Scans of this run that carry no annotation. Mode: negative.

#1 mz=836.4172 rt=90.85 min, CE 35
#mz	relative abundance (%)
820.6328	12
818.4260	14
814.8169	11
801.6965	14
800.4361	10
792.9733	8
791.8061	20
790.6059	100
788.7964	22
787.9951	9
777.2497	10
773.4614	20
752.1052	11
732.7376	18
707.0825	16
702.3091	8
547.4129	8
505.6537	8
494.3879	34
434.4734	7
393.3373	12
287.1350	14

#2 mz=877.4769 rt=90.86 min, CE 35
#mz	relative abundance (%)
875.0007	6
859.5434	27
855.3733	7
845.2770	11
843.4476	5
841.6779	29
837.8846	5
831.5071	44
815.6133	11
812.9629	100
801.3487	7
799.5491	4
789.2451	10
761.8121	10
732.4290	25
721.0318	8
702.8483	9
694.2209	13
676.0284	9
619.6535	4
612.2536	4
546.6202	5

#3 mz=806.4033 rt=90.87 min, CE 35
#mz	relative abundance (%)
789.4208	100
788.5194	28
773.6330	21
772.6237	12
763.4837	54
762.4110	47
761.3640	8
760.3977	28
755.5853	40
754.4987	47
745.1407	16
737.5963	15
729.5430	28
728.1215	25
719.0632	14
711.5718	10
710.8654	13
667.8452	11
663.4545	11
628.5496	12
610.0455	10
564.6328	10

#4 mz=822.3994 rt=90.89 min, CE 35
#mz	relative abundance (%)
805.3940	27
804.5853	24
789.3976	4
779.4175	100
778.3907	71
771.4506	7
770.1839	7
761.3570	9
760.6535	6
748.7101	4
745.4820	69
744.4443	59
727.4645	49
726.4277	30
709.5613	5
708.7383	5
683.5240	8
665.5356	4
644.3854	6
600.5861	5
538.4023	5
484.4926	6

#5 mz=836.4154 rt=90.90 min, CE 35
#mz	relative abundance (%)
834.5479	9
818.5392	15
817.7262	17
804.3874	8
802.8586	16
792.7144	7
790.9747	23
790.3721	100
784.3796	14
775.6962	19
774.5247	7
756.8405	9
726.6030	10
717.2426	19
685.7185	9
662.8658	12
620.1061	11
582.4272	8
578.2433	11
520.4362	9
461.5101	8
373.3564	7

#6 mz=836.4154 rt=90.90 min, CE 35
#mz	relative abundance (%)
819.5499	18
815.4658	12
800.5488	19
794.0447	11
791.6971	100
790.5988	67
776.1922	18
774.4670	5
761.7737	4
732.6950	4
710.7968	9
676.9236	11
675.3741	14
670.3709	9
667.1695	6
657.8997	8
627.5383	9
551.3704	7
469.3871	6
425.3354	4
355.4334	6
236.0620	8

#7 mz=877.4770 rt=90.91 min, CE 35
#mz	relative abundance (%)
860.3331	34
859.5482	52
858.8040	7
857.4421	21
845.6364	14
831.4399	26
830.8129	99
829.6342	23
816.4485	16
815.2601	35
813.1060	100
793.1000	34
737.2848	9
726.1217	36
702.1272	22
633.2084	34
607.3943	9
551.2689	18
548.4893	10
479.0231	17
466.1610	25
405.0227	15

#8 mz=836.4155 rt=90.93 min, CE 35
#mz	relative abundance (%)
818.7439	64
817.4549	20
801.4813	7
800.4590	16
792.7574	11
791.7853	8
791.1118	7
790.4659	100
789.6578	18
786.3889	6
752.0988	29
719.6559	15
655.1319	9
630.4764	13
562.8738	16
554.1977	18
546.3448	21
545.3069	11
510.3146	12
442.0741	12
306.0951	15
254.0396	15

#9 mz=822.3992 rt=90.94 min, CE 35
#mz	relative abundance (%)
805.3006	19
804.3404	30
786.5279	7
779.3838	60
778.3554	100
771.4551	3
770.3524	11
761.4626	10
760.3937	22
745.4518	40
744.4562	77
727.4114	26
726.4320	33
709.5322	7
708.5930	6
658.3496	3
600.3901	3
534.6157	4
518.3958	4
499.5703	3
498.7271	3
484.2697	7

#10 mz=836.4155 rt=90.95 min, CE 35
#mz	relative abundance (%)
819.1730	20
800.6704	4
793.2562	6
791.4579	100
790.3279	24
765.4465	10
750.8639	10
721.3583	8
720.6678	12
693.4012	16
687.7946	5
676.5460	5
657.2969	9
632.5800	6
615.5616	8
585.4424	6
495.3005	4
485.1346	4
477.3040	6
405.2745	6
382.1879	5
271.8356	4

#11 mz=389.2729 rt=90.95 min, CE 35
#mz	relative abundance (%)
374.3252	3
373.3669	12
372.3495	15
371.3101	100
355.2925	1
353.1338	2
345.2975	2
343.2498	5
331.1892	2
308.8923	1

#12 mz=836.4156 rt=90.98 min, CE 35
#mz	relative abundance (%)
823.3193	13
819.6559	59
809.4203	13
805.4354	13
804.4666	11
800.1734	17
794.5085	8
793.6862	17
791.6329	91
790.6033	100
768.5342	38
738.4814	10
723.7803	15
664.4371	19
633.8070	12
626.2163	8
537.5804	31
462.1812	19
455.1838	14
411.4528	18
401.2367	7
332.0262	9

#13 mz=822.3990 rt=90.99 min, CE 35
#mz	relative abundance (%)
806.4764	17
805.3474	33
788.3823	9
780.4912	77
779.4105	100
778.4981	10
771.3289	9
761.5964	20
746.3773	40
745.4076	60
744.4636	17
728.5725	17
727.5040	38
726.5576	9
710.3831	6
684.4479	5
673.4833	5
647.7625	5
534.5901	8
522.4160	5
517.7047	5
515.5786	5

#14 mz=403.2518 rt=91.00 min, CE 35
#mz	relative abundance (%)
387.2343	100
385.4091	89
380.8138	13
374.8932	10
371.2480	11
359.7939	15
358.9900	7
357.3434	24
356.7326	28
344.3844	15
339.1994	71
327.3739	7
321.2184	14
319.1595	10
316.2979	5
313.2852	15
306.9513	11
266.9465	9
229.2026	7
207.0338	5
185.1998	8
148.9112	12

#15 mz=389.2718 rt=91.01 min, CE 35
#mz	relative abundance (%)
374.3839	2
373.3980	14
372.3124	16
371.2802	100
355.2416	1
343.2658	5
261.1731	1
213.2027	1

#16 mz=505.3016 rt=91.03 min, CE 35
#mz	relative abundance (%)
488.2134	3
487.3161	12
470.3994	3
469.3128	5
460.8469	8
459.4075	25
442.7641	2
441.4559	2
431.4412	2
420.2096	3
409.8918	2
371.1147	3
333.3644	3
317.2000	2
313.2369	4
301.1521	3
280.2543	3
279.3100	5
267.2157	15
255.2648	100
249.0829	16
205.0768	2

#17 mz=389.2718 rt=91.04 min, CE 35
#mz	relative abundance (%)
374.4136	1
373.2960	16
372.3394	16
371.3117	100
357.2725	1
345.2404	2
343.2353	6

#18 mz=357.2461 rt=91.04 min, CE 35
#mz	relative abundance (%)
341.3047	12
339.2792	100
323.3174	7
315.3055	4
313.3563	8
311.2309	3
299.2876	5
297.3323	4
285.2266	5
283.3046	3
272.8304	4
271.1925	5
255.1536	2
243.2357	2
241.1610	2
231.2826	2
229.0981	8
215.1451	8
201.2406	3
187.0285	5
185.0354	4
171.1365	2

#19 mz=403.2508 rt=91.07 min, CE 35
#mz	relative abundance (%)
397.3795	12
387.3942	99
385.2749	100
375.7881	5
367.0995	24
360.2236	6
359.4116	12
358.4006	4
356.9064	27
341.8179	7
339.3509	80
332.0764	5
318.9416	3
303.1793	8
299.3106	13
255.1815	3
253.0254	7
250.0567	3
229.1656	6
205.1674	3
186.9447	4
148.9648	12

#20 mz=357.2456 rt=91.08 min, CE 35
#mz	relative abundance (%)
343.1877	5
341.3046	100
315.1782	2
313.1931	1

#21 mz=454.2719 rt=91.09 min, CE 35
#mz	relative abundance (%)
436.0129	5
422.2604	2
420.8836	3
410.3451	2
408.3680	100
407.4850	10
200.9966	2

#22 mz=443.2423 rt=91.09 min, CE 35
#mz	relative abundance (%)
434.4555	5
425.1425	87
411.7555	10
407.4229	7
399.3336	25
398.0794	15
397.2053	40
387.2808	100
383.2780	5
371.2860	15
367.8406	5
355.3754	9
353.3528	28
347.3006	7
346.2757	6
337.2998	7
335.1323	5
321.2410	7
295.2909	6
292.9960	15
277.2720	10
253.0928	9

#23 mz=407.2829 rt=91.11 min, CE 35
#mz	relative abundance (%)
389.3197	100
361.0224	1
343.3522	7
329.3946	2

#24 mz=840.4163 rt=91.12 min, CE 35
#mz	relative abundance (%)
822.6998	37
821.1505	16
820.2068	66
794.5065	67
793.8349	18
778.3401	19
776.9001	15
709.7241	17
695.1315	21
689.6458	26
630.1227	100
567.4005	18
554.2352	20
535.3998	14
497.5947	20
482.3711	15
469.3506	33
434.1639	18
411.3846	18
371.3979	24
344.1923	59
278.1190	40

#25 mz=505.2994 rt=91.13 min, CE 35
#mz	relative abundance (%)
488.0661	3
487.2484	22
474.1849	4
473.4293	4
470.3248	3
469.1372	14
468.0587	4
461.4192	11
459.5464	16
458.9292	9
443.0035	9
441.1344	4
423.3418	3
417.0400	2
414.8577	6
391.2310	9
341.7698	9
307.3010	6
267.1934	14
255.2292	100
251.3179	3
249.1032	28

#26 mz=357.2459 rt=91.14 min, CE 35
#mz	relative abundance (%)
341.3569	19
339.3674	100
323.2896	6
321.0374	3
315.2804	4
313.3366	7
311.1674	4
299.3453	7
297.2150	2
285.3508	12
283.2027	5
273.2161	2
271.3286	5
269.3326	3
257.1480	5
243.1484	3
231.2113	2
229.1364	8
203.1137	2
201.2198	3
184.9364	4
171.0786	4

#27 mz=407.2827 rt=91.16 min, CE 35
#mz	relative abundance (%)
389.3378	100
343.3495	7
329.3670	2

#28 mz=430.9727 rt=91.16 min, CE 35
#mz	relative abundance (%)
414.9946	6
414.0061	8
413.2510	52
402.3660	7
399.4323	12
395.3722	11
389.3755	6
388.2273	6
387.2841	10
386.0089	5
344.3907	4
341.7784	9
340.7589	11
339.3025	14
298.3068	12
282.1434	21
281.1202	84
269.0874	16
230.9762	38
169.9738	10
168.9597	100
136.8619	8

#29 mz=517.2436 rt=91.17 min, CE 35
#mz	relative abundance (%)
502.7042	7
499.1400	54
482.0716	23
481.2906	22
480.1938	13
475.7161	9
473.3576	36
471.0477	49
463.5211	100
454.3026	8
453.1448	6
444.7159	6
429.2052	9
423.4512	8
357.3361	8
334.2836	5
300.7775	3
264.9267	7
225.2665	13
216.9620	4
204.1048	5
148.9773	4

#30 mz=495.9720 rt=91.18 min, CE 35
#mz	relative abundance (%)
478.2404	3
477.2552	5
466.0831	1
457.5483	1
450.0142	1
432.0758	100
431.0267	19
327.2851	2
255.2898	15
238.0656	2

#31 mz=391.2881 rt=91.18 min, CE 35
#mz	relative abundance (%)
375.4110	3
374.3651	10
373.4179	43
371.2316	3
358.3013	2
347.2296	6
345.8457	2
345.2388	100
337.2733	8
332.9636	3
329.2172	1
327.3123	13
321.1058	2
307.1293	1
305.0869	1
299.1240	1
279.0757	1
165.0679	1

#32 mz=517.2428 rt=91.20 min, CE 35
#mz	relative abundance (%)
501.8796	39
500.3491	16
499.2301	77
498.3503	15
489.3051	23
486.4151	25
485.4861	39
475.4549	38
474.5289	40
473.3512	53
472.1935	35
471.4559	43
463.3391	72
461.1615	19
454.3644	100
410.1692	18
407.3408	13
405.1487	27
398.0833	15
373.2152	16
334.3765	12
207.0303	68

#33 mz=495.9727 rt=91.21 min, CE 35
#mz	relative abundance (%)
478.4200	3
477.4184	4
475.1437	1
458.2039	1
457.1573	1
451.3569	2
433.8212	1
432.0683	100
431.1190	25
419.3650	2
409.1680	1
312.9289	1
257.3228	4
256.2801	32
255.2902	16
239.2475	1
238.0452	3

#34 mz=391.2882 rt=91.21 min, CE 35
#mz	relative abundance (%)
374.7079	7
373.2892	60
371.6573	2
346.8596	4
345.2619	100
337.7154	1
336.9974	7
329.1965	2
327.3167	20
311.6700	1
300.8648	1
255.2423	3
190.9912	1
125.0906	1

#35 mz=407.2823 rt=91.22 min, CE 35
#mz	relative abundance (%)
389.3517	100
343.3124	8

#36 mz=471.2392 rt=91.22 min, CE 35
#mz	relative abundance (%)
457.3567	10
456.4926	12
453.3922	27
452.4052	30
435.3164	12
427.3730	52
426.2468	38
425.1032	24
412.8834	8
409.3564	59
373.0916	13
355.0509	16
341.3019	10
315.2817	11
311.2276	41
305.1281	20
295.2890	100
261.2602	12
251.1509	9
246.2318	9
243.2469	9
210.0343	14

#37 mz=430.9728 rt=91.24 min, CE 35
#mz	relative abundance (%)
415.2257	4
414.1775	3
413.3733	6
412.6728	4
410.9623	2
403.4527	5
398.1181	1
395.4808	2
386.2953	2
341.3364	2
331.1324	2
325.2907	1
283.2036	1
282.1428	6
280.9834	100
269.1265	3
230.9522	9
228.1543	1
218.9080	3
180.9052	2
168.9269	82
153.0057	4

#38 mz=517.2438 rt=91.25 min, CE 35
#mz	relative abundance (%)
499.4284	50
485.4876	21
477.9623	8
474.6711	16
473.2670	12
471.1503	37
463.3226	100
458.9217	5
457.3388	17
453.9165	47
427.4597	22
411.2673	6
405.6559	2
393.9023	12
389.7888	4
387.3154	6
383.1052	4
376.1741	7
360.3280	13
321.7831	20

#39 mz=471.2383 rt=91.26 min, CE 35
#mz	relative abundance (%)
456.6942	7
454.3420	4
453.3833	39
452.3037	6
439.2414	3
436.4544	5
434.3079	5
427.2835	36
426.4281	12
424.7632	6
415.1613	5
409.3470	29
365.3322	8
355.3214	9
311.3166	34
307.1371	3
295.2065	100
287.0961	4
275.1155	7
269.2757	5
261.1230	16
210.1279	8

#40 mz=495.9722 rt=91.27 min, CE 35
#mz	relative abundance (%)
478.3786	4
477.2657	3
474.4814	1
451.7261	2
449.2047	1
432.0478	100
431.0869	56
257.2728	1
256.2503	27

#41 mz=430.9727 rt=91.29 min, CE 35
#mz	relative abundance (%)
413.2598	6
412.2127	5
411.2054	3
399.3133	1
398.2372	1
395.1262	2
387.2805	4
384.9825	1
362.1631	1
344.1517	1
342.0736	1
341.1828	2
337.1254	2
331.0935	2
319.3608	2
282.2303	3
281.1067	100
257.0756	3
231.0244	21
219.0917	1
168.9101	82

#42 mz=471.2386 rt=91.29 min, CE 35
#mz	relative abundance (%)
453.2663	19
452.4915	17
449.4424	4
435.2391	14
427.5040	10
426.3330	16
425.1175	7
409.3659	34
391.4134	5
383.0625	4
363.2949	4
355.3945	4
324.2373	4
311.2303	38
305.3116	14
295.3167	100
287.2359	5
269.2494	8
262.2235	7
261.2763	5
245.1009	4
210.2497	4

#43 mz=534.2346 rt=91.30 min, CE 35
#mz	relative abundance (%)
518.7117	39
517.3278	22
516.6237	31
515.5746	100
513.5584	19
512.8719	12
499.3035	11
498.2495	79
497.3669	15
496.2635	25
490.3005	12
466.3621	11
459.0229	10
446.2925	17
444.3325	18
438.4849	17
356.2535	16
332.3829	10
283.3480	9
262.7327	25
244.0020	22
242.9023	26

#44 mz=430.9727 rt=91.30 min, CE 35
#mz	relative abundance (%)
416.1820	2
414.3252	7
413.2960	15
399.4305	5
396.4192	2
388.2451	10
387.2249	8
386.1256	3
339.3094	4
331.1229	2
324.8416	2
323.2143	2
315.0302	2
282.1179	16
281.0691	100
269.1731	7
259.1457	2
248.9464	1
230.9753	10
219.1029	1
170.0206	7
168.9323	59

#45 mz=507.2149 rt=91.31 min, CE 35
#mz	relative abundance (%)
490.1304	5
489.2729	36
488.4717	5
472.5725	5
471.0869	19
469.4018	14
464.4510	9
463.3039	100
448.1148	6
445.4185	7
439.3720	6
403.4539	7
397.3317	6
362.3541	5
310.9995	6
295.1826	5
269.0509	6
267.3235	9
255.1978	15
248.9337	8
227.1311	10
181.0720	9

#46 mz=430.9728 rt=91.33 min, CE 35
#mz	relative abundance (%)
414.4841	2
413.3544	4
412.1195	2
411.3285	1
399.8611	2
384.2898	2
375.1470	1
357.3421	3
343.8925	1
340.2358	1
331.0799	1
323.2322	1
312.0909	2
282.1746	2
281.0563	100
273.0837	1
269.2187	1
231.0294	16
218.8879	5
205.0244	1
168.9540	85

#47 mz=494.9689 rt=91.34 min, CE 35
#mz	relative abundance (%)
431.0391	100
256.2742	1
255.2898	11

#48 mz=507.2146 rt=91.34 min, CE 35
#mz	relative abundance (%)
502.2265	11
489.3168	38
488.4444	25
471.2503	53
463.3048	100
462.1809	21
461.2698	16
452.9126	13
443.2299	12
441.2684	16
437.2483	14
435.3134	11
420.2745	17
405.1690	11
355.3623	21
339.9082	11
311.2636	20
293.0945	13
283.0208	12
259.3262	16
256.3029	49
249.0709	15

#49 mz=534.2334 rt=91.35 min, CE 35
#mz	relative abundance (%)
517.6896	34
516.8157	26
515.9747	95
506.1934	18
499.2314	20
498.3120	100
497.0485	18
496.1373	88
488.5596	14
473.5258	13
466.1729	50
462.3228	19
458.5479	23
437.4553	10
413.2524	12
403.4333	11
398.3877	31
341.2070	12
334.2278	10
245.8336	13
244.1570	10
242.7997	15

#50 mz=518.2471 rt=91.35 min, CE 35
#mz	relative abundance (%)
503.3800	19
501.5383	100
500.8723	40
500.2303	42
490.4315	6
485.5674	2
482.1401	36
475.4486	82
474.1069	21
472.4545	2
464.3917	23
446.1385	8
440.4836	5
432.1108	3
430.2390	8
404.4154	11
360.3485	9
354.3260	5
308.2048	2
307.1702	8
294.9507	3
265.1136	12

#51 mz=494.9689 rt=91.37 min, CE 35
#mz	relative abundance (%)
431.0601	100
256.2899	2
255.2846	11

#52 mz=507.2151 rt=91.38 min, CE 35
#mz	relative abundance (%)
489.4665	23
488.4723	19
475.3600	15
471.2656	100
464.3467	10
463.4675	74
460.9753	12
460.2865	27
454.7508	14
433.3473	7
427.5127	15
421.2337	13
417.7641	9
409.4572	9
407.3253	7
311.1760	19
281.2113	15
266.3227	11
256.2863	11
249.0860	21
243.2318	8
242.0984	9

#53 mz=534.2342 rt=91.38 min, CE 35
#mz	relative abundance (%)
517.0936	49
516.0750	45
513.9831	26
499.2173	16
498.2676	68
497.1696	13
496.2911	100
490.8041	21
478.1252	21
474.4239	12
444.3869	12
441.0326	14
412.9881	15
405.1834	31
357.0752	12
315.2192	10
287.0013	45
281.8118	11
279.8148	13
245.8778	12
242.9809	17
231.0904	19

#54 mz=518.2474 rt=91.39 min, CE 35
#mz	relative abundance (%)
503.4017	39
501.5325	96
500.2842	100
496.8279	21
483.4062	8
482.4596	22
475.5728	48
474.6852	5
473.3737	13
471.9863	16
464.6763	12
464.0535	9
442.3406	4
428.4023	5
418.3892	7
371.1077	5
351.0682	4
329.2261	8
303.2431	13
265.1198	15
262.1529	6
246.0361	5

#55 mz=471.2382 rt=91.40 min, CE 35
#mz	relative abundance (%)
457.4390	12
454.3807	81
453.3168	18
443.5357	15
436.3279	17
429.1780	25
428.1489	23
427.0854	12
426.1400	21
416.1722	18
410.2788	76
404.4954	16
392.4103	31
332.0218	11
312.2496	34
311.2964	12
296.3002	100
295.2812	46
287.0054	13
283.2702	18
229.1587	12
209.9943	13

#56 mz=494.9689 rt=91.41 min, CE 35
#mz	relative abundance (%)
431.0041	100
256.3205	2
255.2897	11

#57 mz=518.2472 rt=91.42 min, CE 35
#mz	relative abundance (%)
511.1750	9
503.5111	100
501.0097	10
500.3640	38
490.3242	11
482.2177	28
480.4493	7
476.9500	8
475.5126	55
474.1927	12
464.4327	26
462.9536	7
453.3575	10
446.9670	12
435.0945	7
397.7181	9
363.9884	11
354.2853	8
343.7933	6
265.0797	22
237.0387	9
231.9174	7

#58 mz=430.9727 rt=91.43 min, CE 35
#mz	relative abundance (%)
416.3738	2
415.3587	5
414.6675	3
399.2992	5
395.3326	3
388.1871	100
386.3456	3
385.1851	3
372.1834	4
348.0080	2
339.2765	5
333.7279	3
331.1362	4
282.1741	16
281.0775	22
269.0457	3
261.2718	3
232.0600	6
231.0645	5
221.2147	2
169.9934	7
168.9362	36

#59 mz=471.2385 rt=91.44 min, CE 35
#mz	relative abundance (%)
458.2869	9
457.2719	20
454.3324	19
453.5190	22
428.2122	13
427.4932	29
425.8292	12
410.1515	33
366.3842	10
355.3277	9
353.3340	9
343.8235	6
338.1654	9
312.3335	31
311.3746	24
305.2098	12
296.2985	100
295.3243	41
269.1957	7
262.2431	12
219.9729	6
205.1766	6

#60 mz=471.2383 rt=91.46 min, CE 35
#mz	relative abundance (%)
457.4735	20
454.2914	56
453.5553	18
449.3328	12
444.7282	9
436.2122	33
428.1436	30
427.3075	35
410.3448	62
409.4823	17
392.2697	17
373.4002	21
366.1910	16
352.2458	12
343.3698	22
312.3383	49
308.2388	10
305.1696	19
298.2577	15
296.2979	100
295.1383	47
267.2994	22

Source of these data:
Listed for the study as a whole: Petroselinum crispum, blank sample
Instrument: LTQ-FT (Thermo Fisher Scientific)
This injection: tissue: root; organism: Petroselinum crispum; cultivar: Paramount
Study: LC-MS analysis of parsley
